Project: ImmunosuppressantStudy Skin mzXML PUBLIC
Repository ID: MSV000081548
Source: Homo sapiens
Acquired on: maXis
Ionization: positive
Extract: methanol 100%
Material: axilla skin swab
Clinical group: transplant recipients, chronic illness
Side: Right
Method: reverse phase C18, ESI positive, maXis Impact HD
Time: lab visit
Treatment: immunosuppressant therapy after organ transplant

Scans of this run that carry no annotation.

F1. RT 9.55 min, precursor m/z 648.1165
648.1153 1.00, 646.4929 0.07, 621.4155 0.20, 603.4240 0.10, 487.3290 0.10, 429.2797 0.08, 408.2794 0.09, 399.2760 0.17, 387.2712 0.09, 371.2409 0.10, 369.2551 0.15, 313.1970 0.10, 311.2217 0.10, 173.1536 0.20

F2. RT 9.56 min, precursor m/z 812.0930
785.5502 0.14, 619.4357 0.12, 487.3236 0.11, 485.3481 0.12, 429.2811 0.13, 371.2403 0.19, 369.2606 0.13, 311.2194 0.11, 289.2375 0.12, 233.1751 0.27, 231.1942 0.34, 214.1553 0.14, 185.1333 0.13, 175.1335 0.17, 174.1568 0.12, 173.1538 1.00, 117.0918 0.20, 115.1109 0.35

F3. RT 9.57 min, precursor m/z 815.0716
815.0721 1.00, 813.0990 0.02, 785.5446 0.02, 543.3903 0.02, 503.3506 0.02, 445.3054 0.03, 429.2835 0.03, 371.2389 0.03, 311.2177 0.02, 289.2393 0.02, 233.1750 0.02, 231.1940 0.07, 214.1545 0.04, 185.1349 0.03, 174.1561 0.03, 173.1538 0.13, 117.0932 0.02, 115.1139 0.04

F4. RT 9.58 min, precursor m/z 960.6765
960.6775 1.00, 958.1969 0.11, 957.6758 0.09, 957.1866 0.10, 601.4290 0.07, 543.3859 0.09, 429.2809 0.14, 371.2379 0.09, 369.2624 0.08, 309.2814 0.08, 255.1621 0.07, 231.2003 0.13, 214.1561 0.10, 175.1346 0.08, 174.1555 0.10, 173.1526 0.52, 117.0908 0.14, 115.1109 0.21

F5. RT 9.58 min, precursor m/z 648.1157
648.1139 1.00, 641.4416 0.07, 621.4098 0.05, 503.3575 0.06, 379.2600 0.05, 370.2160 0.06, 311.2178 0.08, 255.1597 0.05, 231.1946 0.06, 174.1546 0.08, 173.1516 0.14, 115.1117 0.10

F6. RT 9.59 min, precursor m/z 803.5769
791.5469 0.18, 601.4301 0.14, 485.3495 0.23, 445.3128 0.25, 429.2790 0.23, 428.3056 0.17, 427.2966 0.15, 371.2409 0.25, 369.2610 0.20, 311.2204 0.17, 233.1723 0.33, 231.1936 0.57, 175.1309 0.16, 174.1576 0.22, 173.1529 1.00, 117.0903 0.35, 115.1132 0.48, 115.0788 0.17

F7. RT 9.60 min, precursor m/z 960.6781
960.6758 1.00, 958.2056 0.06, 957.6927 0.06, 957.2012 0.11, 717.5140 0.05, 445.3164 0.05, 429.2838 0.12, 371.2402 0.11, 370.2650 0.05, 272.1975 0.05, 265.2443 0.05, 233.1756 0.14, 231.1965 0.20, 175.1343 0.06, 174.1596 0.06, 173.1535 0.44, 118.0921 0.05, 115.1125 0.10

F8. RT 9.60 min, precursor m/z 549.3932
546.4011 0.34, 524.3629 0.34, 505.3267 0.32, 497.4919 0.33, 486.3308 0.45, 447.3065 0.50, 389.2532 0.54, 369.2603 0.50, 323.1481 0.37, 306.1386 0.55, 305.1394 0.68, 277.1082 0.33, 194.0163 0.37, 193.0127 1.00, 173.1558 0.57

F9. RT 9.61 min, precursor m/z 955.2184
429.2781 0.19, 371.2396 0.15, 369.2575 0.17, 347.2767 0.19, 309.2767 0.11, 291.2188 0.11, 249.2046 0.10, 243.1734 0.16, 234.1801 0.12, 233.1747 0.37, 231.1949 0.45, 185.1322 0.17, 177.1403 0.10, 175.1330 0.13, 174.1570 0.24, 173.1543 1.00, 117.0902 0.32, 115.1132 0.21

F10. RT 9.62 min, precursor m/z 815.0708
815.0715 1.00, 503.3528 0.01, 487.3235 0.01, 429.2805 0.01, 427.3008 0.01, 387.2685 0.01, 371.2401 0.01, 369.2608 0.01, 311.2199 0.01, 289.2370 0.01, 243.1752 0.01, 231.1949 0.03, 214.1547 0.02, 185.1338 0.02, 174.1566 0.01, 173.1534 0.06, 117.0920 0.01, 115.1120 0.03

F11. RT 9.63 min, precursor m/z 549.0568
505.3332 0.64, 485.3424 0.69, 447.2932 0.55, 430.2957 0.54, 389.2543 0.76, 371.2475 0.74, 369.2647 0.92, 311.2168 0.61, 115.1109 1.00

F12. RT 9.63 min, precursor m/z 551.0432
551.0423 1.00, 505.3288 0.05, 503.3547 0.08, 501.4437 0.04, 447.2961 0.06, 429.2823 0.04, 371.2419 0.07, 369.2583 0.04, 195.9730 0.04, 174.1526 0.05, 173.1533 0.10, 115.1159 0.04

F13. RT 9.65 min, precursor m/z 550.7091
550.7083 1.00, 548.4445 0.03, 505.3284 0.04, 445.3140 0.04, 429.2739 0.03, 369.2648 0.03, 311.2208 0.06, 173.1549 0.06, 117.0918 0.06, 115.1111 0.03

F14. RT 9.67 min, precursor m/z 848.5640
816.5763 0.05, 816.0707 0.13, 815.5723 0.53, 815.0741 0.86, 814.5719 1.00

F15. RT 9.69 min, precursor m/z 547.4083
543.3884 0.63, 496.3235 0.85, 466.3266 0.63, 445.3175 0.78, 430.2884 0.49, 428.3178 0.56, 389.2500 0.63, 371.2480 0.53, 369.2632 1.00, 311.2192 0.70, 233.1753 0.47, 231.1982 0.68, 173.1543 0.74, 115.1121 0.65

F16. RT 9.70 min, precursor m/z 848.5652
845.5779 0.05, 845.0926 0.07, 844.6021 0.06, 844.1011 0.04, 817.0753 0.06, 816.5706 0.09, 816.0771 0.30, 815.5724 0.62, 815.0730 0.86, 814.5681 1.00

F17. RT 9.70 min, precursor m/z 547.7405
505.3286 0.40, 487.3215 0.73, 447.2971 0.34, 429.2849 0.44, 427.3074 0.63, 389.2474 0.49, 371.2433 0.61, 369.2539 0.35, 311.2193 0.44, 231.1911 0.43, 214.1546 0.49, 173.1521 1.00, 117.0907 0.56

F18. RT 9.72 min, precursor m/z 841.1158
815.5745 0.22, 815.0786 0.38, 814.5711 0.88, 679.4658 0.20, 621.4480 0.29, 563.3798 0.23, 429.2867 0.40, 389.2447 0.25, 369.2599 0.24, 291.2205 0.21, 233.1762 0.49, 231.1958 1.00, 214.1568 0.22, 175.1326 0.23, 173.1526 0.67, 117.0891 0.28, 115.1130 0.57, 101.0983 0.21

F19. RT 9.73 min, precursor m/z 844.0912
844.0958 1.00, 842.5822 0.06, 842.2558 0.11, 841.9183 0.11, 841.5808 0.09, 841.2108 0.07, 816.0925 0.08, 815.5773 0.19, 815.0703 0.20, 814.5695 0.35, 545.3745 0.05, 487.3246 0.08, 427.3040 0.08, 371.2423 0.08, 313.2003 0.09, 231.1943 0.19, 173.1530 0.27, 115.1132 0.06

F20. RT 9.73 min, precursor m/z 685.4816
681.4635 0.40, 680.4622 0.32, 621.4172 0.33, 591.3772 0.34, 564.3746 0.40, 525.3536 0.37, 505.3308 0.55, 409.2642 0.36, 371.2405 0.36, 351.2219 0.38, 331.2156 0.37, 313.1939 0.40, 233.1723 0.67, 197.1154 0.56, 195.9723 0.37, 175.1315 0.37, 117.0917 1.00, 99.0814 0.53

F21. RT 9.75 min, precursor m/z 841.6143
429.2830 0.22, 427.2997 0.10, 387.2683 0.13, 371.2393 0.10, 347.2819 0.11, 313.1986 0.10, 301.2207 0.10, 289.2376 0.11, 233.1750 0.22, 232.2019 0.11, 231.1948 0.48, 214.1541 0.20, 185.1339 0.12, 175.1339 0.14, 174.1579 0.13, 173.1537 1.00, 117.0912 0.27, 115.1127 0.46

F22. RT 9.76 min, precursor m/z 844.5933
844.5931 1.00, 842.2427 0.04, 841.9243 0.04, 841.5743 0.03, 815.0657 0.04, 814.5678 0.07, 487.3265 0.04, 429.2836 0.04, 371.2389 0.07, 369.2635 0.04, 311.2183 0.04, 307.2429 0.03, 231.1945 0.09, 214.1549 0.05, 185.1344 0.05, 173.1526 0.15, 117.0926 0.03, 115.1121 0.11

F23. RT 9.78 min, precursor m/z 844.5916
844.5929 1.00, 842.2431 0.03, 841.9048 0.03, 841.1066 0.03, 814.5644 0.04, 485.3460 0.03, 429.2820 0.03, 371.2382 0.03, 369.2629 0.05, 311.2171 0.03, 233.1735 0.03, 231.1931 0.06, 214.1544 0.06, 185.1346 0.03, 174.1547 0.04, 173.1536 0.21, 117.0921 0.03, 115.1130 0.05

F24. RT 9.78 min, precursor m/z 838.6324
601.4236 0.08, 505.3329 0.07, 485.3446 0.08, 429.2789 0.23, 387.2701 0.08, 371.2377 0.11, 369.2607 0.08, 347.2827 0.12, 311.2196 0.09, 289.2377 0.11, 233.1752 0.19, 231.1946 0.39, 185.1320 0.08, 175.1338 0.23, 174.1574 0.10, 173.1530 1.00, 117.0917 0.26, 115.1115 0.42

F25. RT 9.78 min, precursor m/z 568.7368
557.0462 0.56, 495.3390 0.73, 487.3154 1.00, 429.2711 0.92, 371.2375 0.96, 369.2660 0.81, 330.2425 0.56, 327.3464 0.56, 311.2211 0.73, 282.2788 0.78, 183.0621 0.53, 173.1542 0.90

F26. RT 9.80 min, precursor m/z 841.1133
841.1132 0.08, 487.3231 0.09, 429.2825 0.19, 371.2400 0.10, 347.2769 0.10, 289.2375 0.14, 255.1567 0.08, 243.1757 0.09, 233.1738 0.16, 232.1978 0.08, 231.1957 0.31, 214.1553 0.24, 185.1343 0.16, 175.1332 0.10, 174.1568 0.09, 173.1540 1.00, 117.0912 0.20, 115.1124 0.32

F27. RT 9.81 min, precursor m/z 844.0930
844.0930 1.00, 841.6127 0.01, 487.3259 0.01, 485.3445 0.01, 429.2808 0.03, 387.2693 0.01, 371.2383 0.02, 369.2607 0.02, 311.2208 0.01, 243.1758 0.02, 233.1747 0.01, 231.1953 0.04, 214.1545 0.04, 185.1340 0.03, 174.1568 0.02, 173.1537 0.10, 117.0908 0.01, 115.1123 0.03

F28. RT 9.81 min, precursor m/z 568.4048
566.6213 0.34, 563.3710 0.57, 503.3581 0.46, 487.3224 0.43, 485.3501 0.41, 429.2858 0.49, 427.3044 0.34, 389.2539 0.43, 371.2479 0.38, 369.2663 0.43, 347.2743 0.32, 329.2000 0.37, 310.3092 0.30, 173.1530 1.00

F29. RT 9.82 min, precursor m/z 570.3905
570.3895 1.00, 563.3799 0.05, 561.3950 0.05, 545.3632 0.04, 505.3390 0.03, 485.3495 0.04, 445.3102 0.03, 429.2811 0.05, 408.7833 0.04, 387.2769 0.03, 371.2416 0.05, 369.2607 0.04, 311.2190 0.05, 231.1946 0.04, 173.1541 0.08, 115.1103 0.03

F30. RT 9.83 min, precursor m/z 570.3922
570.3911 1.00, 563.3752 0.05, 506.3388 0.03, 445.3068 0.03, 429.2776 0.03, 427.3022 0.04, 371.2436 0.03, 369.2607 0.03, 314.1948 0.03, 311.2227 0.03, 231.2001 0.05, 173.1530 0.11, 115.1105 0.03

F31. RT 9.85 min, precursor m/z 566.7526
563.3757 0.56, 505.3358 0.31, 503.3535 0.29, 487.3229 0.33, 445.3093 0.34, 429.2845 0.62, 427.3034 0.59, 389.2531 0.31, 387.2745 0.43, 371.2418 0.43, 369.2618 0.42, 312.2270 0.32, 311.2176 0.34, 310.3071 0.33, 255.1577 0.31, 173.1541 1.00, 117.0941 0.39, 115.1113 0.58

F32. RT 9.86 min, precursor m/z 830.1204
775.5466 0.09, 603.4159 0.10, 543.3878 0.10, 487.3250 0.14, 485.3410 0.14, 445.3152 0.10, 429.2782 0.21, 427.3062 0.10, 387.2708 0.14, 371.2411 0.21, 369.2594 0.11, 233.1750 0.19, 231.1961 0.33, 175.1314 0.23, 174.1572 0.12, 173.1535 1.00, 117.0910 0.20, 115.1123 0.69

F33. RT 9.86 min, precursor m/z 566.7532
563.3782 0.42, 553.3748 0.32, 505.3358 0.44, 488.3334 0.36, 487.3231 0.44, 447.2990 0.32, 445.3171 0.30, 429.2827 0.33, 399.2682 0.40, 388.2673 0.30, 371.2419 0.51, 369.2635 0.51, 311.2202 0.66, 231.1991 0.31, 175.1328 0.36, 173.1529 1.00, 117.0927 0.47, 115.1105 0.33

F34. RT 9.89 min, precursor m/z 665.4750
654.3945 0.48, 639.1756 0.52, 621.4133 0.69, 545.3666 0.49, 544.8705 0.58, 430.2901 0.49, 429.2822 0.72, 311.2954 0.50, 309.2773 0.76, 295.8997 0.60, 283.2615 0.80, 233.1730 0.62, 231.1918 0.57, 175.1573 0.55, 173.1546 1.00, 148.0074 0.48, 117.0900 0.60, 115.1126 0.72

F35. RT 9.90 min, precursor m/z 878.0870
874.7048 0.04, 845.6008 0.06, 845.0967 0.10, 844.5922 0.47, 844.0907 1.00, 843.5889 0.76, 826.2883 0.07, 294.2006 0.04, 101.0714 0.07

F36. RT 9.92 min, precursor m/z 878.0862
876.2870 0.06, 875.2557 0.06, 874.1110 0.07, 855.5718 0.07, 846.0930 0.09, 845.6143 0.11, 845.5690 0.06, 845.0919 0.36, 844.5944 0.39, 844.0943 1.00, 843.5889 0.98, 821.5210 0.09, 667.4443 0.07, 310.2773 0.06, 291.2160 0.09, 255.1542 0.06, 254.1499 0.06, 193.1177 0.06

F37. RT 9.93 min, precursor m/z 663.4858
661.7912 0.24, 621.4329 0.26, 544.8845 0.46, 429.2810 0.40, 405.2318 0.24, 373.9805 0.24, 370.9673 0.26, 370.2400 0.25, 369.2557 0.27, 350.2404 0.31, 283.2601 0.28, 231.1948 0.43, 214.1512 0.49, 174.1537 0.41, 173.1510 1.00, 158.9597 0.30, 117.0937 0.44, 101.0713 0.23

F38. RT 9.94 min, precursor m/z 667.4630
667.4595 1.00, 661.4674 0.08, 589.9703 0.09, 515.8615 0.11, 490.8123 0.07, 457.8162 0.07, 436.9486 0.09, 368.9574 0.09, 309.2800 0.10, 289.2418 0.11, 283.2631 0.29, 231.1956 0.10, 226.9528 0.15, 173.1510 0.15, 147.0113 0.09, 117.0924 0.10, 87.0479 0.09

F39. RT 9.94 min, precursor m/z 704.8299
505.3359 0.39, 475.2793 0.42, 429.2856 0.35, 408.7839 0.37, 389.2495 0.45, 385.8691 0.40, 380.2478 0.41, 371.2516 0.44, 362.9232 0.61, 351.2309 0.46, 255.1530 0.41, 226.9496 1.00, 185.1161 0.35, 158.9650 0.35, 158.9474 0.36, 117.0893 0.56, 90.9776 0.45, 87.0447 0.50
